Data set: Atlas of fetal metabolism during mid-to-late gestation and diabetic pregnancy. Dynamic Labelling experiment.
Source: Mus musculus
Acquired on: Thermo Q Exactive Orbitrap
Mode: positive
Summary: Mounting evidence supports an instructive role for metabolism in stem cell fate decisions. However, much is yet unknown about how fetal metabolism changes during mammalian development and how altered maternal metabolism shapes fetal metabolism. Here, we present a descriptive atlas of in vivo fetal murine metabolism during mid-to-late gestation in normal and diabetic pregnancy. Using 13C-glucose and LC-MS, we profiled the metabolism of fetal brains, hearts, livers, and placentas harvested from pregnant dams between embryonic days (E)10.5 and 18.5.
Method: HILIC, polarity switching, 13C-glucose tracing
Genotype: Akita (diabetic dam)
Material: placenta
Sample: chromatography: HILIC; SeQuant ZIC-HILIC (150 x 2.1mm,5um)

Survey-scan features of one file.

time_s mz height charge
1596 718.799 3.4e3 -
1596 200.200 3.4e3 -
1600 95.086 7.8e4 -
1600 990.754 2.7e3 -
1603 665.818 3.5e3 -
1603 837.726 3.1e3 -
1603 138.055 2.5e3 -
1603 707.808 2.5e3 -
1606 113.118 6.7e3 -
1606 572.802 4.3e3 -
1606 304.299 4.2e3 -
1606 659.775 3.3e3 -
1606 689.772 2.9e3 -
1606 114.093 2.8e3 -
1610 632.845 7.0e3 -
1610 477.844 5.0e3 -
1610 773.754 4.7e3 -
1610 968.772 4.4e3 -
1610 446.424 4.0e3 -
1610 800.808 3.9e3 -
1610 136.112 2.9e3 -
1610 126.055 2.7e3 -
1610 319.902 2.7e3 -
1610 404.433 2.5e3 -
1613 88.076 8.3e4 -
1613 130.159 5.9e4 -
1613 212.105 4.5e3 -
1613 102.974 3.7e3 -
1613 398.883 2.7e3 -
1613 897.754 2.7e3 -
1620 112.108 3.2e4 -
1620 105.074 3.2e3 -
1620 98.071 1.9e3 -
1623 78.956 2.9e3 -
1623 552.388 2.5e3 -
1623 246.242 2.0e3 -
1623 182.084 2.0e3 -
1627 130.159 6.2e4 -
1627 102.091 2.7e4 -
1630 678.768 3.8e3 -
1630 73.065 2.8e3 -
1630 370.185 2.6e3 -
1630 141.102 2.5e3 -
1630 425.867 2.3e3 -
1630 268.103 2.1e3 -
1630 192.138 2.0e3 -
1630 138.091 2.0e3 -
1634 438.377 3.0e3 -
1634 771.781 2.8e3 -
1634 573.949 2.7e3 -
1634 336.325 2.2e3 -
1637 163.038 3.4e3 -
1637 187.107 2.6e3 -
1637 97.040 2.5e3 -
1637 187.096 2.4e3 -
1637 132.101 2.2e3 -
1640 354.209 3.4e3 -
1640 406.221 3.2e3 -
1644 90.092 3.5e4 -
1644 100.039 2.9e3 -
1647 130.159 7.1e4 -
1647 137.025 3.1e3 -
1651 112.108 3.4e4 -
1651 172.169 2.7e3 -
1654 174.185 3.4e3 -
1657 226.107 2.8e3 -
